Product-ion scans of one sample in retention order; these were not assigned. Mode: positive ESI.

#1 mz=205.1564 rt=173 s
178.119 [9999]
179.127 [2292]
162.969 [1371]
137.054 [1236]
165.022 [1213]
164.062 [1190]
183.982 [1168]
143.085 [1101]
176.058 [1056]
133.023 [1011]
158.002 [1011]
156.141 [943]
189.133 [898]
112.072 [876]
180.981 [876]
135.078 [831]
135.972 [831]
187.146 [809]
162.004 [786]

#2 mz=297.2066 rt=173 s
223.094 [9999]
295.147 [9497]
161.093 [5508]
239.126 [5218]
212.174 [5073]
164.080 [5000]
191.063 [5000]
149.093 [4929]
128.062 [4494]
155.074 [4276]
177.093 [4276]
247.141 [4276]
160.087 [4060]
205.090 [3912]
212.064 [3912]
219.097 [3841]
240.985 [3841]
178.098 [3767]
200.210 [3696]
257.248 [3696]
160.123 [3623]
223.062 [3552]

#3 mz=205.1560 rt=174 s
178.119 [9999]
162.974 [1539]
131.077 [1188]
145.046 [970]
179.122 [903]
173.163 [870]
164.943 [820]
109.065 [769]
128.060 [769]
146.960 [719]
174.078 [703]
166.950 [686]
166.999 [686]
196.128 [686]
165.089 [669]
167.988 [669]
197.039 [669]
149.108 [635]
158.961 [619]
178.214 [619]
177.986 [602]
147.001 [585]

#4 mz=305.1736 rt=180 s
247.093 [9999]
248.096 [914]
303.158 [873]
303.114 [507]
252.928 [373]
203.087 [367]
294.938 [349]
109.071 [332]
198.076 [309]
144.091 [303]
50.050 [285]
171.118 [285]
226.143 [285]
299.009 [285]
119.086 [280]
281.109 [280]
123.080 [268]
235.143 [268]
292.203 [268]
261.047 [262]
290.162 [262]
209.115 [256]

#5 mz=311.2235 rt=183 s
207.101 [9999]
223.094 [8170]
253.142 [7651]
265.146 [4157]
191.068 [3944]
163.072 [3540]
233.109 [3324]
252.135 [3301]
309.174 [3065]
247.130 [2921]
175.074 [2731]
237.110 [2731]
205.125 [2685]
181.082 [2518]
254.147 [2328]
151.077 [2304]
155.066 [2209]
107.083 [2185]
223.133 [2090]
147.077 [2067]
165.089 [2019]
205.079 [1972]

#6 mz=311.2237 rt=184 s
253.143 [9999]
207.101 [9787]
223.097 [6000]
247.129 [3021]
163.075 [2578]
149.057 [2069]
175.076 [1965]
208.107 [1940]
191.074 [1771]
254.145 [1614]
265.145 [1588]
252.136 [1419]
147.078 [1406]
237.111 [1393]
233.117 [1289]
223.128 [1159]
309.172 [1067]
224.099 [1002]
165.089 [989]
189.092 [977]
177.088 [950]
187.110 [911]

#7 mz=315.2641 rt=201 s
313.209 [9999]
313.175 [5601]
257.980 [4050]
295.067 [2300]
241.063 [2275]
263.235 [2200]
121.101 [2174]
261.219 [1875]
251.165 [1826]
277.049 [1549]
277.139 [1549]
280.275 [1549]
137.058 [1525]
237.146 [1525]
209.095 [1500]
123.119 [1475]
141.157 [1475]
147.118 [1475]
241.827 [1475]
296.260 [1425]
207.992 [1400]
281.135 [1400]

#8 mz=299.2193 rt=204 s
162.968 [9999]
180.982 [9658]
275.258 [7613]
257.263 [5681]
269.108 [5681]
158.931 [5568]
219.097 [5454]
226.113 [5454]
101.006 [5227]
297.244 [5227]
285.181 [5000]
297.171 [4772]
235.152 [4545]
221.078 [4204]
247.016 [4204]
259.048 [4204]
291.204 [4204]
258.238 [4091]
173.150 [3977]
221.128 [3977]
256.119 [3977]
257.239 [3750]

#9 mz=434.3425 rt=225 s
107.085 [9999]
232.001 [5839]
282.144 [5546]
133.062 [5248]
317.068 [5146]
318.910 [4653]
356.001 [4455]
352.178 [4355]
129.053 [4257]
368.221 [4060]
372.852 [3960]
293.119 [3862]
319.126 [3762]
353.243 [3762]
215.030 [3664]
415.203 [3664]
263.148 [3464]
385.414 [3464]

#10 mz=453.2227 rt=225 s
186.110 [9999]
368.049 [8822]
425.945 [7644]
162.918 [7499]
293.140 [7499]
451.354 [7499]
396.966 [7354]
199.148 [6618]
374.957 [6618]
415.808 [6322]
414.276 [6026]
128.949 [5881]
249.884 [5585]
218.044 [5440]
340.898 [5440]
451.210 [5440]
316.937 [5292]
406.246 [5292]
239.167 [3529]

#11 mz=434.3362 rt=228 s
119.083 [9999]
136.084 [8970]
120.094 [7796]
294.036 [7796]
149.023 [7350]
419.664 [7055]
224.136 [6911]
141.067 [6616]
296.965 [6471]
242.917 [6321]
227.954 [5881]
245.131 [5881]
171.012 [5587]

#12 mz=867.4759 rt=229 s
453.167 [9999]
454.171 [2074]
455.168 [1795]
437.193 [1680]
456.167 [672]
715.959 [649]
399.229 [602]
829.406 [602]
194.089 [591]
455.226 [591]
593.822 [591]
244.947 [579]
250.913 [579]
698.806 [579]
777.844 [521]
226.945 [498]
555.309 [487]
236.962 [475]
417.302 [475]
439.196 [475]
804.465 [475]
327.233 [464]

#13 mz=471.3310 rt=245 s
249.150 [9999]
189.090 [3823]
161.131 [3612]
250.152 [3193]
469.388 [3066]
337.924 [2604]
133.099 [2310]
234.122 [2184]
265.973 [2184]
156.097 [2142]
235.134 [2058]
147.115 [2016]
119.086 [1975]
137.096 [1933]
221.051 [1933]
333.938 [1933]
204.113 [1806]
231.138 [1806]
266.961 [1764]
332.949 [1764]
143.088 [1722]
279.812 [1722]

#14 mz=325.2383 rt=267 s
199.184 [9999]
238.057 [8917]
323.153 [8309]
137.135 [8151]
267.276 [8001]
256.906 [7693]
249.877 [7385]
270.091 [7385]
285.280 [7385]
286.291 [7227]
283.158 [7077]
244.872 [6923]
211.997 [6769]
219.088 [6769]
128.037 [6615]
266.893 [6461]
145.099 [6153]
205.078 [6153]
169.211 [5999]
249.258 [5537]

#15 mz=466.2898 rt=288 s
234.151 [9999]
424.197 [4524]
380.236 [4161]
396.071 [4161]
382.007 [3796]
128.956 [3723]
243.942 [3504]
408.282 [3359]
259.933 [3211]
265.176 [3211]
377.145 [3211]
208.124 [3066]
280.889 [2994]
207.066 [2846]
291.949 [2846]
448.214 [2846]
223.844 [2774]
264.926 [2627]
332.953 [2627]
381.206 [2627]
421.292 [2627]
219.130 [2554]

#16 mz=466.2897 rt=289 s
234.147 [9999]
235.148 [4495]
284.073 [2977]
368.959 [2920]
316.912 [2808]
228.114 [2696]
403.772 [2640]
175.075 [2584]
461.200 [2528]
128.956 [2472]
374.973 [2472]
429.679 [2472]
464.235 [2472]
365.150 [2360]
384.154 [2360]
262.919 [2303]
374.183 [2191]
406.194 [2079]
253.103 [1967]

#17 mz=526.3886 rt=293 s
349.725 [9999]
344.199 [9238]
165.079 [8634]
223.139 [8182]
220.165 [7269]
158.017 [7119]
396.205 [6968]
427.252 [6817]
457.195 [6817]
269.092 [6666]
510.002 [6666]
122.058 [6512]
331.941 [6512]
391.238 [6512]
164.106 [6361]
524.261 [6210]
447.941 [6059]
463.223 [5908]
224.128 [5757]
390.243 [5757]
423.091 [5757]
520.086 [5757]

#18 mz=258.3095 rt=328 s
256.282 [9999]
99.113 [9446]
240.270 [8885]
135.118 [8517]
112.990 [8332]
173.101 [8332]
186.021 [8332]
256.256 [8332]
182.104 [8148]
147.021 [7591]
133.099 [7034]
256.309 [6850]
206.111 [6482]

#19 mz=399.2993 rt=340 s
299.162 [9999]
199.071 [9979]
225.089 [1522]
300.168 [1383]
243.100 [1363]
395.908 [1127]
283.263 [1087]
238.118 [1067]
162.943 [1028]
397.192 [1028]
128.112 [969]
143.011 [969]
213.158 [969]
265.056 [948]
127.147 [909]
130.122 [909]
223.922 [909]
341.898 [909]
269.118 [889]
142.090 [870]
281.703 [870]
343.191 [870]

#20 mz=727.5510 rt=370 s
453.298 [9999]
278.871 [7433]
724.526 [7433]
231.955 [6280]
200.098 [5768]
725.424 [5768]
511.908 [5512]
564.424 [5512]
647.285 [5512]
282.883 [5384]
288.149 [5256]
522.839 [5256]
723.520 [5256]
129.983 [5128]
315.178 [5128]
50.986 [5000]
427.227 [4743]
688.710 [4615]
226.945 [4487]
416.737 [4487]
682.756 [3972]

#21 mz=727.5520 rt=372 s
359.007 [9999]
381.213 [9180]
641.382 [8771]
301.144 [8570]
626.314 [8570]
348.902 [8361]
400.900 [8361]
674.882 [8361]
384.933 [8160]
586.145 [7959]
346.920 [7751]
226.948 [7546]
652.133 [7546]
723.475 [7546]
440.891 [7140]
447.821 [7140]
706.919 [7140]
723.532 [6325]

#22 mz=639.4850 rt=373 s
363.109 [9999]
553.292 [9261]
337.232 [7499]
474.234 [7499]
279.050 [7351]
303.155 [7351]
366.332 [6765]
449.229 [6765]
261.053 [6617]
253.071 [6468]
365.228 [6468]
90.974 [6324]
358.867 [6027]
365.194 [6027]
369.910 [6027]
263.040 [5882]
270.978 [5734]
554.314 [5734]
569.313 [5734]
619.583 [5734]
204.903 [5585]
361.234 [5441]

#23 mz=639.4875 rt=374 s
513.264 [9999]
301.137 [9212]
382.135 [7352]
158.964 [6471]
297.050 [5688]
529.852 [5000]
359.221 [4803]
365.154 [4803]
308.973 [4705]
358.144 [4705]
553.293 [4705]
456.445 [4512]
143.078 [4413]
361.231 [4413]
363.110 [4413]
375.193 [4413]
304.876 [4315]
177.113 [4217]
480.521 [4118]
506.985 [4118]
377.829 [4020]
550.894 [4020]

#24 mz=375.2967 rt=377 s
301.141 [9999]
373.359 [3924]
372.214 [3417]
336.177 [3228]
319.186 [3163]
373.159 [2975]
346.938 [2846]
145.104 [2784]
229.941 [2784]
241.208 [2784]
371.151 [2784]
348.954 [2721]
209.121 [2595]
333.152 [2595]
336.254 [2595]
363.960 [2531]
332.854 [2215]

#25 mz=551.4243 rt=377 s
466.272 [9999]
172.070 [8288]
425.213 [8288]
465.242 [6843]
472.290 [6843]
141.980 [6319]
194.938 [6319]
199.094 [6054]
200.104 [5921]
171.061 [5659]
529.165 [5527]
259.108 [5265]
329.060 [5265]
519.019 [5265]
536.505 [5265]
127.035 [5132]
182.985 [5000]
352.917 [5000]
328.147 [4870]
455.838 [4870]
432.698 [4737]
323.038 [4605]

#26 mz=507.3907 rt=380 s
421.221 [9999]
456.169 [5352]
473.996 [5352]
354.875 [5254]
374.167 [5254]
418.857 [5153]
107.091 [5052]
395.172 [5052]
424.389 [4950]
142.059 [4748]
296.190 [4546]
135.078 [4141]
465.817 [4040]
197.973 [3938]
222.866 [3938]
504.237 [3938]
129.992 [3837]
156.077 [3837]
449.242 [3739]
487.347 [3638]
505.337 [3638]
372.871 [3536]

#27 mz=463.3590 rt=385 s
156.077 [9999]
338.166 [7221]
225.186 [7081]
135.004 [6805]
210.909 [6528]
187.083 [6112]
442.197 [6112]
345.935 [5832]
176.090 [5692]
333.170 [5000]
213.126 [4859]

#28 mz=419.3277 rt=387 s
293.135 [9999]
369.907 [7053]
213.129 [6927]
231.141 [6927]
155.062 [6796]
187.067 [6670]
417.164 [5899]
181.114 [5000]
377.845 [5000]
399.078 [4874]
211.149 [4617]
295.153 [4617]
335.284 [4489]

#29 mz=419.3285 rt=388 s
149.020 [9999]
295.160 [9308]
127.037 [8276]
293.170 [7934]
417.758 [7585]
158.969 [7243]
344.877 [7068]
127.149 [6897]
265.963 [6897]
352.271 [6723]
358.257 [6723]
329.837 [6552]
403.347 [6552]
366.161 [6381]
238.868 [6207]
239.148 [6207]
143.014 [6036]
191.109 [6036]
293.138 [4829]

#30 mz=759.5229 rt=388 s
632.330 [9999]
331.234 [5045]
371.221 [4414]
739.483 [4414]
277.109 [4324]
406.988 [4234]
670.269 [4234]
502.804 [4053]
628.064 [3965]
404.275 [3694]
487.958 [3694]
634.346 [3694]
647.356 [3694]
694.310 [3694]
670.810 [3603]
678.906 [3513]
451.168 [3422]
491.913 [3422]
690.048 [3422]
568.208 [3332]
598.336 [3332]
350.886 [3244]

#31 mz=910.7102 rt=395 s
745.747 [9999]
174.938 [8551]
834.773 [7682]
635.136 [7537]
820.900 [7537]
321.102 [7247]
690.890 [7247]
836.977 [6813]
853.396 [6375]
508.896 [5941]
908.792 [5941]
294.931 [5796]
337.153 [5651]
339.162 [5651]
508.833 [5506]
805.832 [5506]
831.241 [5506]
395.924 [5362]
455.316 [5362]
844.756 [5362]
430.165 [5217]
543.266 [5217]

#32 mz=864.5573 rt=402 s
167.107 [9999]
648.390 [9999]
753.473 [9243]
794.713 [9243]
646.354 [8488]
742.336 [8488]
281.944 [8300]
330.094 [8300]
711.314 [8300]
129.981 [7925]
242.930 [7925]
330.930 [7925]
751.379 [7925]
263.102 [7738]
617.278 [7738]
817.984 [7738]
282.937 [7545]
526.368 [7545]
743.353 [7357]
158.968 [7170]
513.368 [7170]
754.446 [7170]

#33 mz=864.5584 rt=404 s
385.207 [9999]
498.294 [9264]
646.338 [9045]
288.159 [5441]
685.318 [5367]
743.331 [4706]
742.348 [4413]
726.344 [4339]
389.158 [3972]
855.020 [3898]
288.917 [3824]
797.746 [3824]
362.932 [3676]
751.377 [3602]
664.297 [3530]
175.953 [3456]
434.954 [3456]
807.417 [3308]
859.244 [3308]
386.990 [3234]
264.143 [3163]
319.180 [3163]

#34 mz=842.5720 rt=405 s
292.134 [9999]
114.095 [3864]
423.223 [3426]
742.414 [3067]
595.321 [2989]
310.145 [2670]
440.671 [2590]
395.227 [2510]
798.479 [2390]
229.157 [2351]
124.109 [2271]
209.038 [2192]
211.154 [2112]
815.480 [2033]
235.106 [1992]
283.194 [1992]
770.890 [1953]
249.990 [1872]
356.200 [1872]
265.147 [1833]
458.997 [1833]
218.156 [1753]

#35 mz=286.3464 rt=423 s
284.331 [9999]
268.299 [3671]
224.094 [2135]
101.006 [1872]
198.903 [1760]
137.009 [1573]
144.098 [1573]
188.933 [1498]
202.900 [1348]

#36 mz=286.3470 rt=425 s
284.291 [9999]
284.332 [7116]
249.191 [4101]
118.085 [3013]
141.956 [3013]
199.024 [2820]
247.131 [2629]
245.049 [2564]
263.915 [2500]
183.205 [2435]
269.310 [2371]
238.148 [2244]
247.081 [2244]

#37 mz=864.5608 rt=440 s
639.857 [9999]
773.813 [9118]
861.576 [9118]
386.214 [8418]
742.314 [8242]
680.347 [8067]
189.070 [7892]
272.001 [7717]
498.283 [7717]
805.768 [7717]
515.814 [7542]
223.109 [7367]
712.836 [7367]
437.163 [7191]
817.754 [7191]
248.124 [7016]
398.235 [7016]
615.854 [7016]
769.412 [7016]
862.569 [7016]
135.004 [6841]
281.191 [6841]

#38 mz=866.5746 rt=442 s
864.453 [9999]
498.291 [2250]
184.076 [1096]
685.339 [1077]
174.015 [1019]
389.232 [1019]
604.949 [1019]
337.145 [961]
192.920 [942]
362.916 [942]
226.762 [923]
531.901 [884]
385.208 [865]
480.770 [865]
788.278 [865]
617.307 [827]
728.343 [807]
812.379 [807]
863.581 [807]
233.123 [788]
385.097 [788]
401.957 [788]

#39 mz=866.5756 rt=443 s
742.338 [9999]
326.901 [7522]
864.457 [6595]
500.307 [6393]
377.910 [5769]
226.953 [5050]
251.143 [5050]
283.978 [5050]
658.986 [5050]
743.336 [4946]
793.439 [4946]
387.227 [4536]
430.911 [4536]
573.290 [4536]
718.308 [4536]
759.234 [4536]
630.524 [4432]
388.231 [4224]
255.965 [4123]
457.981 [4123]
367.167 [4019]
511.183 [3915]

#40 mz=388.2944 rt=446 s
149.020 [9999]
149.095 [6901]
262.174 [6187]
252.877 [6070]
194.112 [5952]
300.976 [5952]
129.054 [5596]
386.299 [5596]
113.129 [5474]
192.064 [5234]
331.236 [5234]
220.932 [5117]
354.234 [4878]
209.150 [4760]
374.305 [4521]
385.261 [4521]
279.159 [4403]
342.972 [4403]
276.119 [3690]
328.226 [3450]

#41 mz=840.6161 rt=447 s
226.951 [9999]
270.984 [8674]
822.505 [8237]
612.382 [7643]
158.961 [7499]
243.149 [7499]
496.903 [7056]
159.001 [6912]
516.008 [6762]
185.099 [6618]
468.565 [6618]
634.881 [6618]
253.105 [6468]
563.355 [6468]
771.755 [6468]
772.484 [6468]
797.541 [6468]
207.111 [6324]
377.152 [6174]
439.914 [6174]
463.217 [6174]
587.345 [6174]

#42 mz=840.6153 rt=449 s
796.502 [9999]
756.786 [9077]
721.519 [8770]
414.262 [8463]
832.520 [8305]
694.765 [7997]
432.917 [7537]
719.424 [7076]
171.113 [6922]
759.328 [6922]
132.993 [6768]
741.483 [6615]
613.368 [6461]
823.490 [6461]
257.151 [6308]
768.447 [6308]
430.916 [6154]
637.273 [6154]
793.770 [6154]
288.159 [5847]
414.886 [5847]
470.804 [5847]

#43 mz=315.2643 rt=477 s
313.216 [9999]
259.134 [7681]
313.268 [7103]
232.953 [6812]
197.030 [6521]
233.050 [6521]
211.117 [6378]
312.175 [5944]
313.174 [5796]
159.119 [5653]
295.231 [5653]
291.883 [5505]
158.107 [5219]

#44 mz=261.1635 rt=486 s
259.122 [9999]
259.284 [8243]
61.065 [6491]
212.949 [6139]
219.090 [5087]

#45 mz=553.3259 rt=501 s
551.350 [9999]
534.566 [2815]
278.904 [2669]
414.396 [2523]
226.945 [2330]
419.185 [2330]
551.296 [2330]
465.224 [2281]
262.863 [2233]
264.938 [2233]
420.201 [2233]
550.422 [2233]
153.122 [2184]
147.999 [2135]
310.160 [2135]
421.263 [1942]
455.323 [1894]
473.367 [1894]
550.310 [1894]
540.421 [1845]
550.628 [1845]
351.035 [1796]

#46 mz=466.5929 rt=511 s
128.955 [9999]
129.057 [9245]
462.866 [9091]
109.098 [8942]
463.774 [7880]
401.825 [7726]
464.313 [7578]
464.274 [7275]
99.045 [7121]
426.178 [6972]
216.928 [6818]
270.304 [6670]
330.954 [6670]
384.212 [6213]
105.066 [6059]
226.954 [6059]
288.916 [5910]
325.877 [5910]
463.348 [5756]
447.746 [5608]
198.979 [5456]
265.957 [5456]

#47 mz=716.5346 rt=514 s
362.925 [9999]
488.306 [8607]
267.162 [8055]
175.994 [7635]
218.917 [7219]
224.170 [6804]
419.055 [6662]
435.293 [6389]
447.901 [6247]
568.829 [6111]
196.165 [5969]
615.187 [5969]
307.108 [5832]
281.165 [5690]
430.915 [5554]
289.180 [5275]
650.422 [5139]
228.958 [5000]
388.141 [5000]
396.905 [5000]
520.775 [5000]
638.861 [5000]

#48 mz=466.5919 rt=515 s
463.781 [9999]
463.291 [9741]
173.147 [7104]
184.985 [6975]
214.257 [6842]
401.255 [6447]
464.761 [5923]
177.118 [5790]
237.185 [5790]
344.792 [5790]
287.173 [5657]
155.069 [5528]
400.331 [5528]
419.072 [5528]
396.208 [5395]
437.713 [5262]
399.209 [5133]
464.722 [5133]
394.120 [5000]
265.959 [4870]
288.916 [4870]
391.276 [4870]

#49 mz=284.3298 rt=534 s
284.330 [9999]
237.194 [9001]
145.125 [7426]
282.277 [6860]
150.933 [6715]
241.158 [6429]
268.292 [6429]
282.174 [6429]
238.004 [6289]
209.081 [6003]
140.010 [5857]
242.062 [5857]
252.871 [5714]
267.078 [5428]
102.091 [5142]
159.969 [5000]

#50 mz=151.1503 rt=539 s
135.104 [9999]
134.095 [4814]
120.082 [3144]
136.108 [2407]
121.088 [1302]
106.066 [1105]
119.069 [1081]
123.043 [1007]
148.113 [958]
107.070 [909]
149.030 [909]
133.087 [860]

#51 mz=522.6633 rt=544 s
520.577 [9999]
320.874 [8258]
270.317 [7533]
304.984 [7243]
268.961 [7098]
321.862 [6952]
361.284 [6952]
377.175 [6807]
356.917 [6372]
485.283 [6372]
288.926 [6233]
411.093 [6088]
271.315 [5942]
405.075 [5942]
433.240 [5942]
458.936 [5650]
189.018 [5359]
258.110 [5214]
484.359 [5072]
520.425 [5072]
388.847 [4492]

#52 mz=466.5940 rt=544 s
464.329 [9999]
297.156 [7380]
177.118 [7260]
463.276 [7022]
371.182 [5593]
463.779 [5593]
242.278 [5473]
283.124 [5119]
232.953 [4880]
188.103 [4402]
384.199 [4283]
464.259 [4283]

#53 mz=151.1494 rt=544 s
135.104 [9999]
134.096 [3358]
120.079 [1875]
136.111 [1161]
110.975 [822]
119.095 [803]
122.096 [768]
80.059 [750]
134.831 [714]
149.015 [643]
122.079 [607]

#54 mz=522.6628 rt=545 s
270.317 [9999]
162.999 [7828]
385.898 [7229]
486.294 [7229]
271.321 [6381]
214.129 [6021]
381.289 [5901]
127.041 [5660]
519.305 [5660]
239.095 [5541]
483.344 [5418]
320.856 [5299]
456.922 [5299]
357.839 [5180]
386.857 [4938]
456.824 [4938]
269.065 [4816]
320.885 [4816]
475.800 [4816]
198.945 [4577]
359.184 [4577]
519.364 [4577]

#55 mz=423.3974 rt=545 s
315.164 [9999]
288.916 [9401]
339.150 [7465]
357.143 [7465]
165.163 [7016]
199.089 [7016]
386.246 [7016]
391.328 [7016]
313.203 [6568]
154.987 [6269]
220.933 [6269]
421.233 [4478]

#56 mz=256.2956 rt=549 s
256.295 [9999]
151.119 [4058]
238.252 [4058]
189.229 [3116]
195.138 [3116]
121.952 [2754]
140.144 [2754]
147.115 [2754]
167.140 [2680]
163.032 [2608]

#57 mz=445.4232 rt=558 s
427.355 [9999]
409.348 [7382]
428.360 [6861]
226.946 [6271]
269.192 [4836]
227.181 [4510]
443.326 [4312]
174.149 [3920]
302.224 [3788]
385.233 [3788]
163.072 [3725]
121.064 [3659]
205.131 [3659]
391.345 [3594]
213.138 [3528]
427.402 [3528]
243.022 [3333]
199.142 [3267]
307.921 [3267]
149.018 [3135]
295.149 [3007]
347.286 [3007]

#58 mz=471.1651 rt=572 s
172.115 [9999]
116.051 [4354]
469.291 [3301]
469.241 [2678]
151.197 [2535]
273.144 [2391]
468.549 [2391]
286.033 [2296]
297.822 [2296]
429.372 [2248]
208.069 [2153]
226.954 [2104]
441.752 [2104]
117.051 [2057]
200.952 [2057]
221.080 [2009]
265.955 [2009]
268.016 [1961]
391.481 [1866]
469.396 [1866]
270.029 [1817]
397.147 [1817]

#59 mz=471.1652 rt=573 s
172.116 [9999]
469.285 [4187]
116.052 [2558]
173.116 [2047]
469.343 [1930]
286.038 [1768]
129.992 [1256]
329.190 [1187]
198.984 [1163]
90.976 [1116]
200.950 [1116]
468.354 [1116]
265.947 [1070]
244.031 [1047]
264.922 [1047]
117.058 [1023]
268.967 [1023]
155.145 [1000]
207.885 [1000]
270.015 [1000]
306.842 [954]
128.143 [930]

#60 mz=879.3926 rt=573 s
471.104 [9999]
473.102 [5502]
472.106 [3008]
172.115 [1537]
475.098 [905]
474.106 [887]
116.052 [856]
288.038 [583]
471.164 [504]
128.145 [486]
265.953 [480]
286.043 [437]
470.296 [419]
476.109 [340]
395.165 [328]
433.157 [328]
466.813 [328]
135.004 [322]
270.022 [304]
230.774 [298]
473.276 [298]
371.162 [292]

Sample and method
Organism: Cyanobacteria
MS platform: maXis
Preparation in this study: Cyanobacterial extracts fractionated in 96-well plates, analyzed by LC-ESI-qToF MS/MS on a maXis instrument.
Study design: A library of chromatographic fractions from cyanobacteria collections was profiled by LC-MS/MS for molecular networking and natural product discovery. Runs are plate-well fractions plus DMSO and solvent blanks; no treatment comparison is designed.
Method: LC-ESI-qToF MS/MS, maXis
Study: Cyanobacteria
Accession: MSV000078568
